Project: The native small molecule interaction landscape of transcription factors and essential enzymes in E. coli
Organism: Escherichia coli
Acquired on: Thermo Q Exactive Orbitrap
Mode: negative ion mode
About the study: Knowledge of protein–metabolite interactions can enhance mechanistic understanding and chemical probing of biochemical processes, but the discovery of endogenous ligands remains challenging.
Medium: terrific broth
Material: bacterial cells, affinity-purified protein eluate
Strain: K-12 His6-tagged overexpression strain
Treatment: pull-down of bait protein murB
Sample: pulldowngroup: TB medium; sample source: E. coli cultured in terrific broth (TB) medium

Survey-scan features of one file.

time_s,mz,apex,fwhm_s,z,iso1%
121,284.898,3.0e4,31,-,-
121,375.869,1.9e4,22,-,-
121,272.900,1.8e4,27,-,-
122,416.842,7.5e4,36,-,-
122,628.770,3.0e4,37,-,-
122,206.928,1.9e4,28,-,-
122,734.733,1.8e4,32,-,-
122,215.164,1.7e4,145,-,-
122,255.160,1.5e4,22,-,-
122,668.763,1.3e4,21,-,-
122,159.084,1.3e4,56,-,-
122,214.942,1.2e4,10,-,-
123,204.912,1.2e5,29,-,-
123,522.806,3.5e4,32,-,-
123,214.908,3.1e4,81,-,-
123,242.883,1.5e4,59,-,-
125,160.948,2.3e4,44,-,-
125,640.780,2.1e4,18,-,-
125,156.951,1.8e4,46,-,-
125,255.087,1.2e4,10,-,-
126,251.129,1.2e4,14,-,-
126,145.040,1.1e4,10,-,-
126,119.049,1.1e4,22,-,-
127,182.930,3.6e4,31,-,-
127,235.118,1.2e4,8,-,-
127,191.070,1.0e4,13,-,-
128,116.958,5.2e4,45,-,-
128,138.940,5.0e4,36,-,-
128,240.887,4.1e4,69,-,-
128,456.834,3.8e4,36,-,-
128,200.941,2.9e4,36,-,-
128,162.048,1.7e4,117,-,-
128,269.176,1.4e4,62,-,-
128,188.100,1.2e4,14,-,-
128,134.060,1.1e4,12,-,-
128,132.065,1.0e4,9,-,-
130,321.870,1.8e4,87,-,-
130,558.781,1.7e4,50,-,-
130,176.894,1.5e4,38,-,-
131,562.798,2.9e4,35,-,-
131,116.024,1.2e4,18,-,-
134,312.893,1.3e4,23,-,-
134,169.015,1.2e4,10,-,-
134,283.118,1.1e4,23,-,-
136,205.086,9.9e3,9,-,-
137,386.845,2.1e4,99,-,-
137,131.053,2.0e4,261,-,-
137,1381.968,1.3e4,21,-,-
139,192.925,2.2e4,69,-,-
139,168.102,1.0e4,14,-,-
140,234.932,1.5e4,31,-,-
140,174.946,1.5e4,31,-,-
140,131.045,1.0e4,12,-,-
141,215.905,3.9e4,83,-,-
141,297.134,1.3e4,58,-,-
141,282.875,1.0e4,10,-,-
143,193.923,1.5e4,59,-,-
143,309.170,1.4e4,63,-,-
143,320.873,1.4e4,79,-,-
143,492.808,1.2e4,28,-,-
144,281.878,3.0e4,77,-,-
144,145.040,1.1e4,9,-,-
145,224.077,3.2e4,32,-,-
145,186.157,1.1e4,35,-,-
145,126.091,1.1e4,17,-,-
146,255.087,1.2e4,8,-,-
146,281.139,1.1e4,10,-,-
148,133.065,1.5e4,64,-,-
148,390.831,1.1e4,12,-,-
148,542.808,9.6e3,12,-,-
149,149.933,1.6e4,72,-,-
149,402.006,1.3e4,28,-,-
149,127.002,1.2e4,15,-,-
149,166.983,1.2e4,12,-,-
149,109.941,1.1e4,35,-,-
149,200.136,1.1e4,21,-,-
150,270.812,4.9e4,301,-,-
150,237.134,1.8e4,146,-,-
150,271.228,1.3e4,62,-,-
150,134.922,1.3e4,33,-,-
150,239.201,1.1e4,27,-,-
153,452.817,2.1e4,65,-,-
153,121.069,1.3e4,36,-,-
153,204.970,1.2e4,24,-,-
155,205.086,1.2e4,26,-,-
155,191.070,1.0e4,13,-,-
158,200.894,2.0e4,81,-,-
158,145.040,1.2e4,15,-,-
158,131.045,1.0e4,17,-,-
159,130.925,2.1e4,68,-,-
159,285.271,1.1e4,19,-,-
159,149.080,1.0e4,18,-,-
161,142.899,1.2e4,24,-,-
162,118.050,3.2e4,85,-,-
162,116.024,1.3e4,27,-,-
163,178.071,4.1e4,95,-,-
163,150.063,1.5e4,108,-,-
163,214.189,1.4e4,29,-,-
163,231.005,9.9e3,10,-,-
164,209.154,1.3e4,78,-,-
164,144.029,1.0e4,12,-,-
166,172.974,1.1e4,28,-,-
167,242.212,1.3e4,29,-,-
167,168.102,1.3e4,37,-,-
167,191.070,1.2e4,17,-,-
167,298.246,1.2e4,13,-,-
167,281.139,9.9e3,10,-,-
168,1381.968,1.4e4,44,-,-
168,265.144,1.1e4,10,-,-
169,125.899,2.4e4,10,-,-
169,238.928,1.3e4,15,-,-
169,210.040,1.2e4,17,-,-
171,186.084,1.3e4,33,-,-
171,120.081,1.0e4,12,-,-
171,135.080,1.0e4,9,-,-
172,180.988,1.8e4,194,-,-
172,189.127,1.7e4,137,-,-
172,123.055,1.1e4,9,-,-
172,282.948,1.1e4,17,-,-
175,149.096,1.1e4,18,-,-
176,132.899,1.7e4,24,-,-
176,204.087,1.7e4,68,-,-
177,125.899,2.7e4,10,-,-
177,245.066,1.2e4,10,-,-
178,174.946,1.8e4,36,-,-
178,109.028,1.5e4,125,-,-
178,169.069,1.5e4,69,-,-
178,405.286,1.0e4,8,-,-
180,162.076,2.5e4,313,-,-
180,221.118,1.3e4,51,-,-
180,118.997,1.1e4,8,-,-
181,114.055,3.1e4,326,-,-
181,269.078,2.4e4,41,-,-
181,247.082,1.5e4,46,-,-
181,300.018,1.5e4,27,-,-
181,172.974,1.3e4,12,-,-
182,168.910,1.7e4,54,-,-
182,558.781,1.3e4,12,-,-
182,186.157,1.2e4,8,-,-
184,220.146,1.2e5,5,-,-
184,247.170,3.3e4,10,-,-
185,141.029,1.4e4,55,-,-
186,183.029,9.8e3,19,-,-
187,152.985,1.3e4,53,-,-
189,134.046,2.9e4,272,-,-
189,197.987,1.4e4,14,-,-
190,215.111,4.6e4,33,-,-
190,240.124,2.0e4,20,-,-
190,247.118,1.4e4,35,-,-
190,286.002,1.3e4,56,-,-
190,480.852,1.3e4,23,-,-
190,191.070,1.1e4,13,-,-
191,125.899,4.1e4,19,-,-
191,258.134,1.6e4,32,-,-
191,211.060,1.3e4,24,-,-
193,226.108,1.5e4,19,-,-
194,170.045,4.3e4,37,-,-
194,225.185,1.7e4,242,-,-
194,196.024,1.3e4,50,-,-
194,127.002,1.3e4,42,-,-
194,249.097,1.2e4,13,-,-
194,134.060,1.2e4,55,-,-
198,186.084,1.3e4,26,-,-
199,119.049,1.0e4,17,-,-
200,245.066,1.5e4,40,-,-
202,226.071,1.6e4,58,-,-
202,117.045,1.4e4,50,-,-
202,402.883,1.4e4,10,-,-
202,149.096,1.3e4,14,-,-
202,458.826,1.1e4,6,-,-
203,283.191,1.8e4,165,-,-
203,233.190,1.6e4,103,-,-
203,255.160,1.5e4,58,-,-
203,1381.969,1.4e4,26,-,-
203,205.086,1.2e4,9,-,-
204,127.014,1.9e4,171,-,-
204,270.215,1.5e4,13,-,-
204,223.097,1.4e4,91,-,-
205,133.065,1.2e4,32,-,-
207,230.103,6.1e4,22,-,-
207,222.040,1.8e4,10,-,-
207,199.006,1.8e4,17,-,-
207,261.098,1.7e4,59,-,-
207,215.009,1.3e4,103,-,-
207,193.050,1.3e4,10,-,-
207,197.044,1.2e4,18,-,-
207,192.066,1.1e4,12,-,-
208,188.092,3.1e4,44,-,-
208,186.121,1.3e4,15,-,-
209,150.956,2.0e4,54,-,-
209,250.144,1.7e4,164,-,-
209,158.992,1.6e4,101,-,-
209,168.102,1.4e4,9,-,-
209,226.108,1.4e4,13,-,-
209,167.107,1.2e4,9,-,-
209,456.803,1.2e4,15,-,-
209,221.118,1.2e4,17,-,-
210,149.079,1.3e4,35,-,-
212,171.084,4.9e4,24,-,-
212,278.132,4.3e4,15,-,-
